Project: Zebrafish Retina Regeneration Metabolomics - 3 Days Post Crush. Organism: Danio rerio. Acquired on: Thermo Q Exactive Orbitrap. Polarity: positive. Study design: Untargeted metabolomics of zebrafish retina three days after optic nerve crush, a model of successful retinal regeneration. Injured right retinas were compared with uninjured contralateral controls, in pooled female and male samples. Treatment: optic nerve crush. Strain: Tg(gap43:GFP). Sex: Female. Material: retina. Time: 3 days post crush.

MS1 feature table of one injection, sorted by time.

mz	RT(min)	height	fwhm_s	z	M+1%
173.103	4.70	2.5e6	9	-	-
103.055	4.70	1.3e6	8	-	-
202.033	4.70	1.1e6	9	-	-
250.083	4.70	9.7e5	6	-	-
83.059	4.70	7.0e5	8	-	-
264.170	4.70	6.6e5	5	-	-
108.071	4.70	5.3e5	7	-	-
85.075	4.70	4.2e5	6	-	-
107.049	4.70	3.9e5	8	-	-
124.094	4.70	3.6e5	8	-	-
136.087	4.70	3.5e5	14	-	-
178.097	4.70	2.7e5	6	-	-
193.143	4.70	2.4e5	36	-	-
81.052	4.70	2.4e5	6	-	-
111.056	4.70	2.3e5	8	-	-
213.133	4.70	1.9e5	6	-	-
178.159	4.70	1.9e5	17	-	-
307.044	4.70	1.8e5	9	-	-
177.055	4.70	1.8e5	53	-	-
206.067	4.70	1.8e5	16	-	-
163.039	4.70	1.7e5	30	-	-
413.124	4.70	1.6e5	7	-	-
150.027	4.70	1.6e5	36	-	-
108.067	4.70	1.6e5	6	-	-
216.070	4.72	3.2e6	10	-	-
131.049	4.72	1.4e6	9	-	-
97.075	4.72	9.7e5	9	-	-
154.076	4.72	9.3e5	7	-	-
196.106	4.72	4.9e5	8	-	-
145.133	4.72	2.9e5	8	-	-
552.251	4.72	2.7e5	7	-	-
142.948	4.72	2.6e5	9	-	-
82.056	4.72	2.5e5	9	-	-
220.044	4.72	2.5e5	8	-	-
81.018	4.72	2.0e5	35	-	-
297.082	4.72	1.9e5	14	-	-
87.718	4.72	1.6e5	10	-	-
79.022	4.74	2.7e6	43	-	-
263.142	4.74	8.6e5	5	1	13
279.137	4.74	7.2e5	6	-	-
113.048	4.74	6.4e5	7	-	-
172.084	4.74	5.6e5	6	-	-
173.081	4.74	5.4e5	41	-	-
166.089	4.74	5.3e5	8	-	-
409.151	4.74	4.7e5	8	-	-
127.126	4.74	4.2e5	7	-	-
190.013	4.74	3.4e5	14	-	-
110.082	4.74	3.3e5	9	-	-
302.146	4.74	3.3e5	8	-	-
172.120	4.74	3.1e5	4	-	-
91.055	4.74	3.0e5	10	-	-
381.152	4.74	2.6e5	8	-	-
195.123	4.74	2.5e5	47	-	-
233.151	4.74	2.4e5	8	-	-
789.494	4.74	2.3e5	10	-	-
278.269	4.74	2.1e5	15	-	-
85.029	4.74	2.0e5	9	-	-
546.231	4.74	1.9e5	7	-	-
122.071	4.76	2.0e6	4	-	-
145.108	4.76	1.6e6	7	-	-
170.092	4.76	1.5e6	12	-	-
216.098	4.76	1.3e6	7	-	-
162.076	4.76	4.0e5	34	-	-
304.211	4.76	2.9e5	5	-	-
83.060	4.76	2.9e5	6	-	-
459.155	4.76	2.3e5	4	-	-
402.233	4.76	2.0e5	6	-	-
143.154	4.76	1.9e5	31	-	-
172.152	4.76	1.8e5	41	-	-
360.171	4.76	1.6e5	19	-	-
104.109	4.76	1.6e5	7	-	-
250.093	4.77	3.6e6	8	1	12
282.048	4.77	2.5e6	5	1	11
509.160	4.77	1.6e6	5	1	20
170.063	4.77	1.0e6	5	-	-
253.152	4.77	5.9e5	5	-	-
351.131	4.77	5.2e5	5	-	-
245.090	4.77	3.2e5	8	-	-
393.178	4.77	2.6e5	5	-	-
211.096	4.77	2.4e5	48	-	-
358.207	4.77	2.4e5	6	-	-
417.124	4.77	2.2e5	7	-	-
251.185	4.77	2.2e5	68	-	-
181.145	4.77	2.0e5	4	-	-
310.135	4.77	1.9e5	4	-	-
318.166	4.77	1.5e5	7	-	-
143.118	4.79	3.5e6	5	1	7
222.079	4.79	1.6e6	7	1	9
126.091	4.79	1.5e6	7	1	7
293.143	4.79	1.2e6	5	1	16
220.064	4.79	6.5e5	5	-	-
314.180	4.79	4.9e5	7	-	-
267.137	4.79	4.6e5	7	-	-
130.050	4.79	3.6e5	8	-	-
111.092	4.79	3.3e5	45	-	-
132.077	4.79	2.6e5	42	-	-
297.154	4.79	2.5e5	7	-	-
324.033	4.79	2.0e5	5	-	-
131.118	4.79	1.9e5	8	-	-
288.130	4.79	1.7e5	7	-	-
433.119	4.81	4.3e5	5	-	-
172.079	4.81	4.1e5	5	-	-
244.061	4.81	3.3e5	6	-	-
72.081	4.81	3.1e5	31	-	-
395.142	4.81	3.0e5	8	-	-
414.055	4.81	2.5e5	5	-	-
115.087	4.81	2.5e5	8	-	-
383.114	4.81	1.8e5	4	-	-
112.053	4.81	1.6e5	4	-	-
273.120	4.83	1.3e6	4	-	-
194.129	4.83	1.2e6	6	1	13
76.076	4.83	1.1e6	9	-	-
253.166	4.83	8.0e5	9	1	13
327.148	4.83	5.0e5	9	-	-
128.057	4.83	2.5e5	7	-	-
170.970	4.84	1.1e6	7	-	-
190.033	4.84	6.0e5	5	-	-
338.014	4.84	5.9e5	5	-	-
178.072	4.84	3.7e5	6	-	-
315.075	4.84	3.6e5	6	-	-
87.092	4.84	2.3e5	65	-	-
318.950	4.84	2.0e5	5	-	-
346.233	4.84	2.0e5	5	-	-
292.140	4.84	1.9e5	4	-	-
186.944	4.84	1.9e5	6	-	-
160.097	4.84	1.8e5	8	-	-
148.988	4.84	1.8e5	5	-	-
86.061	4.86	2.2e5	13	-	-
201.160	4.86	1.9e5	6	-	-
151.084	4.86	1.9e5	5	-	-
88.076	4.88	4.5e5	54	-	-
549.166	4.88	3.0e5	5	-	-
328.062	4.88	1.5e5	6	-	-
153.060	4.90	3.6e6	3	-	-
259.186	4.90	1.8e6	5	1	7
527.184	4.90	1.6e6	5	1	20
182.129	4.90	1.2e6	7	1	11
164.128	4.90	1.0e6	8	1	9
281.098	4.90	2.9e5	6	-	-
288.180	4.90	2.5e5	9	-	-
233.174	4.90	1.9e5	69	-	-
295.165	4.91	6.7e5	7	1	18
135.030	4.91	5.8e5	4	-	-
379.233	4.91	4.7e5	4	-	-
412.193	4.91	4.6e5	5	-	-
259.201	4.91	2.9e5	6	-	-
302.135	4.91	1.9e5	4	-	-
285.096	4.93	2.0e6	8	1	10
153.054	4.93	1.9e6	8	1	6
342.152	4.93	8.4e5	5	1	13
328.136	4.93	6.1e5	6	-	-
176.074	4.93	3.0e5	7	-	-
519.313	4.93	2.0e5	5	-	-
253.179	4.93	1.9e5	43	-	-
260.197	4.93	1.7e5	4	-	-
174.124	4.95	1.9e6	8	1	9
91.114	4.95	6.4e5	4	-	-
433.247	4.95	5.5e5	4	-	-
474.255	4.95	5.2e5	6	1	23
277.111	4.95	2.7e5	6	-	-
246.108	4.95	2.7e5	8	-	-
71.024	4.95	2.1e5	8	-	-
110.035	4.95	1.7e5	8	-	-
132.098	4.95	1.6e5	10	-	-
73.029	4.95	1.5e5	7	-	-
268.104	4.97	4.2e5	13	-	-
509.246	4.97	3.7e5	4	-	-
263.139	4.97	3.0e5	6	-	-
320.127	4.97	2.3e5	5	-	-
152.051	4.97	1.6e5	6	-	-
244.083	4.98	8.1e5	6	-	-
253.128	4.98	6.8e5	8	1	12
132.104	4.98	5.8e5	6	-	-
270.154	4.98	3.8e5	8	-	-
145.170	4.98	3.7e5	61	-	-
209.092	4.98	3.0e5	6	-	-
302.207	4.98	2.4e5	6	-	-
586.163	4.98	2.0e5	6	-	-
138.122	5.00	3.6e6	8	-	-
276.180	5.00	2.8e6	5	1	14
364.189	5.00	4.9e5	5	-	-
444.618	5.00	3.7e5	6	2	33
346.233	5.00	3.3e5	6	-	-
117.139	5.00	3.0e5	34	-	-
231.080	5.00	2.3e5	6	-	-
229.108	5.00	1.9e5	5	-	-
308.117	5.00	1.7e5	4	-	-
344.084	5.00	1.6e5	5	-	-
86.098	5.00	1.6e5	4	-	-
171.103	5.00	1.6e5	8	-	-
605.146	5.02	4.3e5	6	1	19
366.187	5.02	2.6e5	6	-	-
611.154	5.02	2.0e5	6	-	-
307.078	5.02	2.0e5	6	-	-
230.186	5.02	1.6e5	4	-	-
187.144	5.02	1.6e5	5	-	-
368.619	5.02	1.5e5	5	-	-
225.134	5.04	1.0e6	5	1	11
203.102	5.04	8.9e5	7	1	9
257.074	5.04	5.6e5	6	-	-
207.097	5.04	3.2e5	5	-	-
313.121	5.04	2.8e5	6	-	-
273.048	5.04	2.6e5	7	-	-
159.113	5.04	2.3e5	10	-	-
90.055	5.04	1.6e5	9	-	-
240.109	5.05	2.0e6	6	1	9
559.161	5.05	9.9e5	4	-	-
262.091	5.05	6.1e5	5	-	-
122.071	5.05	4.1e5	14	-	-
248.160	5.05	2.3e5	6	-	-
191.129	5.05	2.2e5	7	-	-
126.066	5.05	2.1e5	6	-	-
346.222	5.05	1.8e5	6	-	-
121.966	5.05	1.8e5	13	-	-
116.046	5.05	1.7e5	6	-	-
225.084	5.05	1.7e5	6	-	-
216.054	5.05	1.6e5	7	-	-
176.066	5.05	1.6e5	6	-	-
258.108	5.05	1.6e5	6	-	-
214.101	5.05	1.5e5	4	-	-
278.065	5.05	1.5e5	5	-	-
295.122	5.07	1.3e6	5	1	13
172.144	5.07	1.2e6	5	-	-
385.183	5.07	1.1e6	4	1	16
116.071	5.07	7.0e5	7	-	-
174.058	5.07	5.5e5	5	-	-
134.081	5.07	3.0e5	7	-	-
249.126	5.07	2.8e5	8	-	-
216.171	5.07	2.2e5	4	-	-
200.085	5.07	2.2e5	6	-	-
125.986	5.07	2.2e5	9	-	-
280.150	5.07	1.5e5	7	-	-
230.125	5.09	2.7e6	5	1	7
114.066	5.09	2.3e6	42	-	-
299.146	5.09	2.3e6	4	-	-
91.114	5.09	1.7e6	8	-	-
150.112	5.09	1.6e6	7	1	7
131.118	5.09	1.2e6	6	1	5
210.062	5.09	1.1e6	7	-	-
269.088	5.09	6.1e5	4	-	-
298.052	5.09	5.7e5	8	-	-
194.067	5.09	5.4e5	8	-	-
146.980	5.09	5.1e5	36	-	-
161.128	5.09	4.7e5	6	-	-
153.041	5.09	4.5e5	6	-	-
174.038	5.09	4.3e5	19	-	-
285.083	5.09	3.6e5	6	-	-
529.151	5.09	3.5e5	5	-	-
255.085	5.09	3.0e5	6	-	-
103.956	5.09	2.1e5	35	-	-
338.040	5.09	1.8e5	4	-	-
190.012	5.09	1.6e5	8	-	-
167.081	5.11	2.6e6	6	1	9
228.145	5.11	2.2e6	5	1	11
144.982	5.11	1.1e6	32	-	-
277.067	5.11	2.8e5	8	-	-
210.143	5.11	1.6e5	13	-	-
184.144	5.12	6.8e5	6	-	-
155.118	5.12	5.2e5	5	-	-
215.093	5.12	3.5e5	5	-	-
307.065	5.12	3.5e5	6	-	-
188.128	5.12	2.5e5	8	-	-
273.171	5.12	1.8e5	6	-	-
391.203	5.14	2.0e6	6	1	12
345.144	5.14	4.8e5	5	-	-
200.128	5.14	3.2e5	5	-	-
202.033	5.14	2.5e5	10	-	-
197.140	5.14	2.2e5	4	-	-
262.165	5.14	1.9e5	9	-	-
183.079	5.14	1.6e5	4	-	-
313.029	5.14	1.6e5	5	-	-
279.127	5.16	9.5e5	5	1	19
306.111	5.16	6.6e5	5	-	-
328.093	5.16	3.9e5	6	-	-
158.063	5.16	3.4e5	4	-	-
133.061	5.16	3.2e5	5	-	-
189.049	5.16	3.1e5	6	-	-
179.148	5.16	2.8e5	9	-	-
180.102	5.16	2.8e5	6	-	-
263.136	5.16	2.6e5	3	-	-
386.106	5.16	1.9e5	6	-	-
73.084	5.16	1.5e5	5	-	-
212.078	5.18	2.8e6	5	1	6
167.067	5.18	1.5e6	6	-	-
276.134	5.18	7.8e5	6	-	-
281.149	5.18	7.4e5	6	-	-
234.060	5.18	7.1e5	5	-	-
87.100	5.18	7.0e5	8	-	-
121.096	5.18	7.0e5	8	-	-
114.055	5.18	3.6e5	6	-	-
306.144	5.18	3.6e5	4	-	-
160.104	5.18	2.8e5	8	-	-
291.047	5.18	2.8e5	6	-	-
444.278	5.18	2.7e5	8	-	-
225.087	5.18	2.5e5	5	-	-
120.112	5.18	2.4e5	7	-	-
449.294	5.18	2.3e5	8	-	-
329.156	5.18	2.0e5	8	-	-
291.070	5.18	1.9e5	16	-	-
172.097	5.18	1.8e5	7	-	-
459.242	5.18	1.7e5	8	-	-
450.298	5.19	1.3e6	8	-	-
136.115	5.19	1.2e6	8	-	-
465.262	5.19	8.9e5	7	1	26
180.051	5.19	8.1e5	16	-	-
259.166	5.19	5.3e5	5	-	-
275.088	5.19	4.2e5	6	-	-
331.156	5.19	3.6e5	8	-	-
91.108	5.19	3.0e5	5	-	-
89.107	5.19	2.8e5	6	-	-
472.280	5.19	2.8e5	8	-	-
239.128	5.19	2.7e5	69	-	-
123.092	5.19	2.7e5	6	-	-
323.146	5.19	2.7e5	5	-	-
87.724	5.19	2.6e5	5	-	-
77.039	5.19	2.5e5	5	-	-
353.138	5.19	2.5e5	8	-	-
134.106	5.19	2.2e5	7	-	-
69.071	5.19	2.1e5	6	-	-
91.120	5.19	2.0e5	6	-	-
183.062	5.19	1.9e5	5	-	-
91.125	5.19	1.9e5	4	-	-
91.102	5.19	1.8e5	7	-	-
789.535	5.19	1.5e5	4	-	-
321.178	5.21	1.0e6	5	-	-
313.183	5.21	7.0e5	9	-	-
359.189	5.21	5.3e5	9	-	-
331.194	5.21	4.8e5	10	-	-
222.074	5.21	4.8e5	7	-	-
273.073	5.21	4.3e5	6	-	-
356.158	5.21	3.9e5	4	-	-
354.210	5.21	3.7e5	9	-	-
216.099	5.21	3.6e5	10	-	-
487.244	5.21	3.0e5	7	-	-
89.098	5.21	2.5e5	6	-	-
602.377	5.21	1.8e5	7	-	-
351.137	5.21	1.6e5	9	-	-
115.076	5.21	1.6e5	9	-	-
206.055	5.21	1.6e5	9	-	-
220.044	5.21	1.5e5	9	-	-
184.064	5.23	1.9e6	5	-	-
182.086	5.23	1.9e6	9	-	-
156.077	5.23	1.3e6	19	-	-
138.127	5.23	1.2e6	8	-	-
186.076	5.23	1.2e6	7	1	9
206.046	5.23	1.2e6	6	-	-
138.055	5.23	7.0e5	5	-	-
228.027	5.23	3.9e5	5	-	-
168.065	5.23	3.6e5	9	-	-
144.065	5.23	3.5e5	14	-	-
142.948	5.23	3.2e5	9	-	-
138.142	5.23	3.0e5	5	-	-
138.165	5.23	2.5e5	6	-	-
240.085	5.23	1.7e5	12	-	-
353.176	5.23	1.6e5	7	-	-
197.209	5.23	1.5e5	55	-	-
331.002	5.23	1.5e5	41	-	-
222.097	5.24	2.1e6	6	1	7
229.154	5.24	9.8e5	12	1	13
138.139	5.24	9.1e5	8	-	-
138.105	5.24	7.9e5	5	-	-
359.211	5.24	4.9e5	7	-	-
126.055	5.24	2.8e5	9	-	-
208.094	5.24	2.4e5	4	-	-
316.115	5.24	2.2e5	4	-	-
175.119	5.24	1.7e5	10	-	-
110.072	5.24	1.6e5	20	-	-
237.123	5.26	1.6e6	5	-	-
128.071	5.26	9.8e5	5	-	-
249.127	5.26	8.8e5	4	-	-
240.010	5.26	7.8e5	5	-	-
138.055	5.26	7.5e5	6	-	-
130.086	5.26	7.0e5	5	-	-
181.139	5.26	5.3e5	19	-	-
219.025	5.26	3.9e5	4	-	-
196.046	5.28	2.6e6	5	-	-
106.087	5.28	1.7e6	5	-	-
177.113	5.28	8.9e5	6	-	-
209.102	5.28	8.8e5	5	-	-
236.000	5.28	4.8e5	4	-	-
241.104	5.28	4.4e5	4	-	-
259.105	5.28	3.3e5	4	-	-
79.022	5.30	2.5e6	28	-	-
260.053	5.30	2.2e6	5	1	10
104.107	5.30	1.9e6	15	-	-
198.060	5.30	9.6e5	4	-	-
159.113	5.30	5.9e5	8	-	-
341.139	5.30	4.0e5	4	-	-
126.037	5.30	3.2e5	4	-	-
139.098	5.31	3.3e6	5	1	7
214.034	5.31	1.5e6	3	-	-
81.045	5.31	1.1e6	3	-	-
140.082	5.31	6.5e5	4	-	-
113.030	5.31	6.4e5	4	-	-
163.098	5.31	5.8e5	5	-	-
271.958	5.31	5.4e5	5	-	-
323.225	5.31	5.2e5	7	-	-
115.123	5.31	5.2e5	70	-	-
80.050	5.31	4.8e5	5	-	-
112.896	5.31	4.3e5	4	-	-
